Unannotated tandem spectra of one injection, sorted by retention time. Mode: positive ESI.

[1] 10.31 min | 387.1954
89.0581: 14 / 278.0204: 19 / 283.1578: 24 / 325.3234: 18 / 341.1898: 59 /
353.2173: 11 / 385.2133: 16 / 385.2553: 100

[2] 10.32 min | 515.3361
229.2179: 43 / 266.2534: 39 / 317.1903: 76 / 349.3141: 54 / 356.8600: 50 /
420.7369: 37 / 427.2634: 30 / 429.2498: 46 / 466.9126: 67 / 469.3022: 37 /
473.3387: 35 / 509.1757: 30 / 512.4105: 41 / 512.4578: 76 / 512.5059: 100 /
513.3687: 39 / 513.4262: 33 / 513.5114: 31

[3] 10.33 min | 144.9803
121.9660: 100 / 131.9633: 13 / 132.0338: 4 / 144.9815: 10

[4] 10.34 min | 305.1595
80.9507: 5 / 113.0676: 8 / 165.0539: 7 / 212.2420: 8 / 213.2396: 9 /
228.1288: 6 / 303.1386: 7 / 303.1534: 8 / 303.2661: 5 / 303.3138: 11 /
305.1586: 100

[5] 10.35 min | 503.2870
117.0903: 4 / 158.9598: 6 / 235.2371: 4 / 257.2644: 5 / 357.1833: 4 /
418.1473: 4 / 457.2746: 10 / 457.7914: 5 / 458.2785: 11 / 501.3006: 6 /
501.3717: 10 / 503.2848: 100

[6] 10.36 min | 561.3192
96.0941: 5 / 124.0839: 5 / 125.1318: 6 / 139.1064: 6 / 153.1596: 4 /
189.1282: 3 / 226.1185: 6 / 247.2376: 5 / 263.2444: 10 / 281.2455: 5 /
395.3309: 4 / 457.2766: 4 / 515.3269: 8 / 558.2422: 4 / 559.3779: 100 /
559.4664: 6 / 559.5208: 12 / 561.3231: 97

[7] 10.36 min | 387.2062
167.1445: 7 / 171.0831: 6 / 297.1488: 5 / 341.1815: 6 / 341.3284: 4 /
385.2523: 29 / 385.2918: 4 / 387.2009: 100

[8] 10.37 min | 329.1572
165.1078: 5 / 286.9764: 7 / 311.1943: 6 / 327.2182: 13 / 327.2682: 7 /
327.3679: 7 / 329.1573: 100

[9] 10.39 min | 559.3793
97.1015: 4 / 124.0897: 9 / 145.0884: 4 / 189.0219: 5 / 245.2231: 4 /
261.1752: 5 / 329.2130: 4 / 375.2016: 6 / 438.3454: 4 / 468.8411: 3 /
469.3090: 5 / 473.2720: 4 / 487.3266: 4 / 515.3193: 14 / 516.3633: 4 /
556.3946: 8 / 557.3721: 11 / 559.3825: 100

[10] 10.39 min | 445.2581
107.9670: 11 / 399.2393: 27 / 400.2376: 17 / 423.1060: 14 / 443.1937: 11 /
443.2986: 66 / 443.3344: 100

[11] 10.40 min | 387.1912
87.0744: 13 / 127.1129: 12 / 229.9698: 12 / 264.2460: 12 / 269.0681: 20 /
283.1600: 10 / 295.1829: 17 / 323.1801: 7 / 341.1915: 21 / 347.9878: 9 /
350.0461: 9 / 367.1330: 10 / 385.1814: 8 / 385.2513: 100 / 385.2946: 50 /
385.3417: 8

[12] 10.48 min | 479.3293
98.9844: 26 / 116.9961: 10 / 124.9322: 8 / 242.2796: 9 / 311.1314: 12 /
312.1372: 6 / 313.1921: 7 / 411.1714: 6 / 413.2676: 12 / 417.2493: 7 /
419.2294: 8 / 420.2396: 5 / 431.2757: 10 / 435.3547: 6 / 479.3252: 100

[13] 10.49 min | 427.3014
90.9752: 5 / 121.0936: 4 / 137.0588: 3 / 165.0900: 5 / 219.1370: 3 /
318.1547: 3 / 336.3225: 3 / 381.0439: 3 / 395.2161: 4 / 410.2177: 5 /
421.9679: 3 / 425.0720: 3 / 427.3043: 100

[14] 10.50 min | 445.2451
169.0899: 28 / 219.1038: 25 / 250.1452: 17 / 276.9403: 19 / 307.2099: 15 /
312.2905: 18 / 341.1894: 22 / 367.1305: 22 / 399.2399: 95 / 400.2340: 15 /
404.9752: 18 / 429.8573: 19 / 443.1845: 15 / 443.3314: 100

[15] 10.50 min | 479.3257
85.0668: 7 / 85.1011: 10 / 140.0360: 5 / 178.1581: 5 / 242.2877: 5 /
243.2965: 6 / 301.0834: 4 / 311.1326: 7 / 312.1383: 9 / 410.1835: 5 /
411.1794: 4 / 435.3464: 5 / 436.9660: 9 / 477.3206: 4 / 479.3239: 100

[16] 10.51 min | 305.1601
91.0528: 4 / 101.0710: 7 / 119.0843: 5 / 213.2354: 4 / 247.1714: 4 /
303.1429: 9 / 303.1651: 6 / 303.3028: 4 / 305.1556: 100

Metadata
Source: Homo sapiens
Mass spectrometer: maXis impact HD
Preparation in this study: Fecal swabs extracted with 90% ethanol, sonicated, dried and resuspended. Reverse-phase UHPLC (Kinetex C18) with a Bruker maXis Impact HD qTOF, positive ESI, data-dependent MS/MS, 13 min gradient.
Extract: 90% ethanol-water
Material: stool (fecal swab)
Method: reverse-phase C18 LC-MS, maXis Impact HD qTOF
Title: American Gut Phase 1 - Metabolomics
Tags: human, stool, fecal, metabolome
Accession: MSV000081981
